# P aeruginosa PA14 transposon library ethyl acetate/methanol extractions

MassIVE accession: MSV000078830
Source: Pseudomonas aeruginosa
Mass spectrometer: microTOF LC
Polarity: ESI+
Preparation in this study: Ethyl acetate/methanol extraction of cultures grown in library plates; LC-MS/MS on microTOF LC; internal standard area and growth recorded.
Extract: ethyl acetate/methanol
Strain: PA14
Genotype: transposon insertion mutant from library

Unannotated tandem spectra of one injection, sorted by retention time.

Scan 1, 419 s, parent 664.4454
S, above 40% of base peak: 664.439
M, 10-40%: 286.189 525.273
W, below 10%: 133.089 175.092 188.103 214.132 221.137 260.171 270.185 309.285 315.226 353.294 377.191 419.221 421.279 425.318 430.857 441.305 497.272 572.359 628.924

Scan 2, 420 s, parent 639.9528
S, above 40% of base peak: 144.080 166.086 188.103 377.211 421.229
M, 10-40%: 73.063 89.059 107.068 113.127 130.164 134.084 177.112 210.112 260.173 309.178 333.183 376.206 479.454 507.272 553.306 596.379 637.485

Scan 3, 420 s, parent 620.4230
S, above 40% of base peak: 89.059 133.088 144.080 166.090 221.134 377.203 379.249 399.247 419.214 616.947 617.433
M, 10-40%: 97.102 107.068 147.110 177.109 179.133 287.212 354.253 511.270 528.360 590.417 615.347

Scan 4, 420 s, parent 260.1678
S, above 40% of base peak: 175.063 260.167
M, 10-40%: 188.069 258.154
W, below 10%: 91.050 105.046 133.053 146.059 147.066 148.075 159.073 160.062 162.052 172.069 174.045 186.066 187.064 189.071 202.088 209.909 232.159 242.154

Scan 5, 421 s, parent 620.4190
S, above 40% of base peak: 620.414
W, below 10%: 89.060 133.086 144.078 166.089 177.111 221.140 284.174 289.153 333.191 375.198 377.212 469.350 618.900

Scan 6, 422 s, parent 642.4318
S, above 40% of base peak: 642.425
W, below 10%: 112.052 133.090 165.093 166.085 168.104 177.112 188.102 221.147 283.261 287.139 289.203 300.078 322.339 334.187 349.185 375.238 398.326 419.224 549.699 599.387 640.364

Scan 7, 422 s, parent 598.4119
S, above 40% of base peak: 89.059 133.086 177.107 221.136 286.176 331.185 377.214 457.302
M, 10-40%: 71.083 85.096 155.070 161.130 166.089 167.031 175.085 187.099 210.122 260.162 333.194 427.300 519.504 567.505

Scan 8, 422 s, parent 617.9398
S, above 40% of base peak: 89.060 144.077 166.088 177.113 188.105
M, 10-40%: 71.088 112.085 133.090 153.076 159.096 199.100 221.144 265.160 289.167 333.192 377.211 421.231 441.305 455.325 466.480 472.327 551.306

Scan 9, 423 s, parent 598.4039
S, above 40% of base peak: 598.401
W, below 10%: 85.099 144.078 146.092 178.108 265.162 283.197 333.174 377.216 422.260 463.236 501.374 513.377 559.334 560.752 596.305 596.597

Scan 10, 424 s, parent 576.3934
S, above 40% of base peak: 85.099 89.060 116.020 133.085 144.080 177.114 178.108 242.988 333.179 347.186 348.178 383.219 421.233 445.183 446.206 487.224 509.283 528.404 535.283 538.306
M, 10-40%: 391.145 563.821

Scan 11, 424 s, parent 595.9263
S, above 40% of base peak: 91.075 133.082 144.080 170.068 177.122 188.094 201.119 320.305 331.164 333.197 421.252 500.033 519.678 520.478 533.235 548.488
M, 10-40%: 217.108 243.117 386.257 497.286 517.356 553.336

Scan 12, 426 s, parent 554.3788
S, above 40% of base peak: 554.372
W, below 10%: 89.056 133.083 144.079 177.110 421.236 551.625

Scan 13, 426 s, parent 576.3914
S, above 40% of base peak: 576.385
W, below 10%: 89.064 133.082 135.067 144.080 166.085 177.107 221.137 227.091 289.159 347.174 358.959 377.203 407.113 420.206 421.239 479.230 521.190 533.470 537.398 573.429 574.465

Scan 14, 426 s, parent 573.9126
S, above 40% of base peak: 89.060 144.072 166.093 177.120 203.176 265.245 284.152 286.176 290.157 298.056 304.186 306.154 318.175 331.013 364.219 377.215 421.239 454.266 554.505 563.563 570.438 571.419

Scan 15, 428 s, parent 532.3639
S, above 40% of base peak: 532.359
W, below 10%: 89.059 95.084 144.080 155.086 166.089 188.112 206.158 207.185 212.131 240.115 244.142 251.093 274.175 276.130 318.085 377.215 419.228 419.919 455.267 529.421 530.428

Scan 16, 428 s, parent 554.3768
S, above 40% of base peak: 554.369
M, 10-40%: 551.624
W, below 10%: 95.078 144.096 161.129 195.073 195.171 201.165 215.094 270.241 272.169 276.120 288.196 289.171 306.126 324.218 348.376 353.223 377.216 453.303 535.490 538.400

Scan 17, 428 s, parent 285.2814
S, above 40% of base peak: 186.056
M, 10-40%: 146.065 147.067 159.070 175.065 188.074 200.070 201.077 202.088 270.178
W, below 10%: 149.135 158.109 170.085 172.078 173.074 176.063 183.076 187.056 198.085 213.070 214.083 215.085

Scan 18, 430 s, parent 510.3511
S, above 40% of base peak: 510.346
W, below 10%: 85.100 89.056 95.078 116.055 140.137 144.081 209.070 217.109 225.032 226.059 227.073 262.131 268.057 283.187 300.095 436.500 466.271 466.784 494.271 503.019 508.581

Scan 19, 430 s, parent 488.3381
S, above 40% of base peak: 488.334
M, 10-40%: 89.057 111.069 120.085 135.061 144.073 155.070 156.016 163.109 175.093 179.131 212.095 245.120 303.135 377.203 403.727 457.426 485.381 485.491
W, below 10%: 112.052 133.100 230.168

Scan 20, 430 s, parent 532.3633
S, above 40% of base peak: 532.359
M, 10-40%: 229.152
W, below 10%: 84.085 87.021 89.055 94.061 95.084 120.085 145.092 221.138 228.131 236.101 269.216 272.195 283.821 286.177 319.189 325.104 363.127 470.372 510.480 530.327

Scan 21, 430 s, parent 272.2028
S, above 40% of base peak: 272.203
M, 10-40%: 159.068 172.075 184.077 185.081 186.085 270.186
W, below 10%: 147.072 158.061 160.074 161.083 168.086 169.087 173.079 174.095 175.064 187.100 188.071 196.054 212.104 214.119 226.114

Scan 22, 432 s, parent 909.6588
S, above 40% of base peak: 909.652
M, 10-40%: 286.179 287.183 288.195 289.201
W, below 10%: 177.112 178.114 290.204

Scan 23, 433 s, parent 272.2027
S, above 40% of base peak: 272.202
M, 10-40%: 159.067 172.076 184.076 185.084 270.185
W, below 10%: 120.043 133.053 146.062 158.061 160.076 168.082 173.078 175.066 183.068 186.089 187.091 188.078 198.085 199.102

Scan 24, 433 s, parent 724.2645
S, above 40% of base peak: 683.231
M, 10-40%: 684.238 685.233
W, below 10%: 241.194 333.045 359.048 415.110 417.099 549.222 627.174 629.163 667.203 686.236 721.357 722.355

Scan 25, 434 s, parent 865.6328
S, above 40% of base peak: 865.624
W, below 10%: 89.060 134.092 177.115 221.137 222.143 260.121 265.162 272.194 309.178 340.215 343.339 385.368 413.254 471.380 473.382 475.402 478.426 518.452 538.755 795.566 798.499

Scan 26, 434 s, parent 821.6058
S, above 40% of base peak: 821.598
W, below 10%: 178.113

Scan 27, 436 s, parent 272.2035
S, above 40% of base peak: 270.185 272.200
M, 10-40%: 159.068 160.071 172.076 184.074 185.086
W, below 10%: 92.057 145.046 174.090 175.066 176.072 186.089 198.088 206.049 215.131

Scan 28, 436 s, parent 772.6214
S, above 40% of base peak: 133.087 177.112 221.140 286.179
M, 10-40%: 89.059 117.093 155.180 178.120 222.143 253.303 259.156 260.156 287.180 288.196 297.313 298.227 341.348 385.360 397.247 435.328 459.271 532.486

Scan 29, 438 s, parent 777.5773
S, above 40% of base peak: 777.566
M, 10-40%: 288.191
W, below 10%: 85.099 211.083 256.199 260.159 270.185 272.201 275.188 284.185 286.167 287.183 309.279 312.324 314.208 316.211 320.134 331.129 420.337 440.341 482.992 557.482

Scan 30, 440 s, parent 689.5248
S, above 40% of base peak: 689.515
W, below 10%: 123.928 130.171 204.103 210.074 250.193 255.056 260.164 273.213 285.205 286.182 288.194 350.375 374.310 429.308 430.312 432.351 467.113 505.419 508.346 561.369 650.425

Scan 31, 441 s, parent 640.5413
S, above 40% of base peak: 89.057 177.111 265.161 385.254 472.177
M, 10-40%: 85.099 90.067 97.101 99.115 133.082 134.098 150.124 179.103 260.161 262.170 270.170 281.012 283.264 371.232 438.202 578.134 578.334

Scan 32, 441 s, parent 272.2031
S, above 40% of base peak: 159.066 184.074 185.083 270.183
M, 10-40%: 160.073 172.075 173.078 186.086
W, below 10%: 142.074 146.060 158.093 162.057 167.072 168.085 174.083 175.064 187.093 188.050 199.110 207.046 213.106 256.136

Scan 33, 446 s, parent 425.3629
S, above 40% of base peak: 423.325
M, 10-40%: 407.293

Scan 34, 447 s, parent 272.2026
S, above 40% of base peak: 272.201
M, 10-40%: 159.068 172.076 175.061 184.075 185.082 270.184
W, below 10%: 132.076 143.072 145.053 146.055 147.071 158.071 158.181 160.072 168.082 181.106 182.094 186.083 198.087 200.096 230.175

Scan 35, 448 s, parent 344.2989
S, above 40% of base peak: 344.295
M, 10-40%: 328.263
W, below 10%: 230.154 244.170 245.176 258.185 288.228 314.251 329.269 330.276

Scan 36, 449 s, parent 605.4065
S, above 40% of base peak: 225.074 605.401
M, 10-40%: 161.056 179.072 189.055 207.072 226.074 270.167 389.260 433.258 490.303 545.378 602.446 603.437
W, below 10%: 135.082 137.090 162.060 300.155 380.180 493.272 524.265 546.398

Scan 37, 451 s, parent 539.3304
S, above 40% of base peak: 497.280
M, 10-40%: 441.219 498.284
W, below 10%: 499.279 539.324

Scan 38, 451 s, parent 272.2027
S, above 40% of base peak: 272.200
M, 10-40%: 159.069 172.076 184.076 185.084 270.187
W, below 10%: 158.061 160.072 161.080 168.082 173.086 175.062 186.085 187.100 194.068 196.072 198.096 202.088 237.054 238.125 254.061 270.315

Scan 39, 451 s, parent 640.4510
S, above 40% of base peak: 640.452
M, 10-40%: 122.095 307.109 312.106 363.185 364.175 419.235 637.635
W, below 10%: 86.096 123.079 147.080 204.095 253.148 270.179 310.065 311.302 343.078 418.119 475.277 497.728 582.946 638.479

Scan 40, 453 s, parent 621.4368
S, above 40% of base peak: 621.433
M, 10-40%: 109.103 260.161 289.150 389.183 560.679 583.331 619.373
W, below 10%: 246.139 258.142 272.215 328.260 355.275 389.271 416.219 454.160 496.295 507.279 515.315 552.348 577.450 615.491

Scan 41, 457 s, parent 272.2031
S, above 40% of base peak: 272.201
M, 10-40%: 159.067 172.075 184.076 270.185
W, below 10%: 120.050 157.172 158.062 158.188 160.074 162.052 173.081 175.066 176.071 185.080 188.076 195.045 198.096 199.054 203.058 224.056 232.171

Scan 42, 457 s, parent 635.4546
S, above 40% of base peak: 102.127 122.090 283.268 297.279 313.315 314.094 341.273 364.267 380.092 383.155 386.181 393.088 399.318 412.422 452.149 455.380 509.318 510.281 565.576 595.490 632.444 632.572

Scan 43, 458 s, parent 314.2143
S, above 40% of base peak: 314.210
M, 10-40%: 134.061 146.051 147.071 159.063 173.082 174.056 175.063 188.069 189.076 198.093 200.073 209.069 312.215
W, below 10%: 155.125 160.078 172.085 184.077 187.055 215.093 256.167 274.089

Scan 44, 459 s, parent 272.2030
S, above 40% of base peak: 159.065 172.074 184.075 270.185
M, 10-40%: 158.061 160.072 170.059 173.073 175.059 185.081 186.086
W, below 10%: 91.050 143.064 145.053 156.071 162.116 168.078 174.072 176.054 198.084 212.102 256.136

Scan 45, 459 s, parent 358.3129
S, above 40% of base peak: 358.309
M, 10-40%: 342.281
W, below 10%: 95.083 148.112 202.123 231.162 258.169 260.161 328.271 329.263 330.201 343.279 344.279 345.761 355.361 356.257

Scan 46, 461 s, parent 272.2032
S, above 40% of base peak: 159.068 272.200
M, 10-40%: 172.075 184.075 185.081 270.183
W, below 10%: 130.062 145.040 160.077 162.059 168.077 170.084 173.077 175.058 182.093 183.101 186.086 188.079 198.084 199.089 207.055 223.112

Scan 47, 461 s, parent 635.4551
S, above 40% of base peak: 635.448
M, 10-40%: 509.303
W, below 10%: 122.097 130.156 172.110 175.125 196.115 228.080 243.086 254.049 270.145 301.237 311.295 323.196 341.260 342.250 363.254 376.830 450.239 451.213 607.086 633.409

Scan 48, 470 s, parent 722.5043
S, above 40% of base peak: 495.261 551.322 607.386 685.432
M, 10-40%: 383.143 439.203 440.203 496.256 497.257 552.322 608.406 663.452 664.474 686.444
W, below 10%: 494.347 495.595 687.450

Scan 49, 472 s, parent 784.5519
S, above 40% of base peak: 122.097
M, 10-40%: 123.089 124.085
W, below 10%: 551.338 607.382 663.447 664.468

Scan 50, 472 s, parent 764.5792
S, above 40% of base peak: 102.127
M, 10-40%: 449.536
W, below 10%: 103.133 440.220 495.251 551.304 552.330 709.336 719.022 725.386 727.370

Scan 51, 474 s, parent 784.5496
S, above 40% of base peak: 122.098
M, 10-40%: 123.097 495.266
W, below 10%: 124.086 551.323 607.384 663.439

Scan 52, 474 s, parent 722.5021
S, above 40% of base peak: 439.203 495.260 551.321 607.386 685.436
M, 10-40%: 440.194 496.265 552.329 608.383 663.458 664.438 686.433
W, below 10%: 328.084 384.139 440.286 477.876 497.258 498.279 548.784 553.329 609.444 621.064

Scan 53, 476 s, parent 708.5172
S, above 40% of base peak: 495.265 607.390 608.395
M, 10-40%: 153.020 329.182 333.033 383.139 439.192 440.201 496.260 551.317 552.336 663.457 664.455 669.220
W, below 10%: 317.026 384.141 385.053 400.285 433.107 441.204 639.483

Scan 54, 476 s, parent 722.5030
S, above 40% of base peak: 685.434
M, 10-40%: 495.261 551.321 607.391 663.460
W, below 10%: 383.148 439.205 496.257 497.241 553.345 608.398 664.460 686.435

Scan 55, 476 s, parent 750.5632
S, above 40% of base peak: 88.111
M, 10-40%: 251.091 480.262 480.429 580.270 581.276 685.439
W, below 10%: 90.055 227.061 337.409 348.159 433.120 534.352 546.273 582.272 585.268 607.385 686.442 710.375 748.486

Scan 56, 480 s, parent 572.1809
S, above 40% of base peak: 116.053 172.114
M, 10-40%: 211.074 218.920 285.026 286.032 331.964 508.230
W, below 10%: 102.127 201.906 204.083 204.168 226.218 249.133 303.133 305.948 318.020 335.166 402.369 485.348 557.482 570.501

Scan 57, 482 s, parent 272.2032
S, above 40% of base peak: 270.183 272.203
M, 10-40%: 159.070 160.073 172.076 184.076
W, below 10%: 94.067 130.063 135.075 145.054 146.059 158.069 162.052 168.079 171.176 173.079 183.067 185.083 186.092 188.077 200.099 229.132

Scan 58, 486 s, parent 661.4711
S, above 40% of base peak: 161.059 179.069 207.067 225.075 273.255 377.189 437.207 439.200 549.328 601.445 607.375 658.496
M, 10-40%: 83.088 133.059 173.039 174.131 205.097 221.136 384.129 438.215 489.326 659.494

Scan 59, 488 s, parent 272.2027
S, above 40% of base peak: 272.201
M, 10-40%: 159.067 172.075 184.075 185.086 186.090 270.183
W, below 10%: 92.075 130.065 143.086 158.077 160.070 161.079 168.076 173.086 175.064 176.071 183.066 188.077 198.098 213.060 244.111

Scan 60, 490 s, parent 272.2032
S, above 40% of base peak: 159.067 272.201
M, 10-40%: 172.076 184.077 185.084 270.181
W, below 10%: 132.084 158.055 160.067 161.072 168.078 173.080 174.090 175.058 182.085 188.077 189.083 198.084 199.099 212.122 214.122 245.119
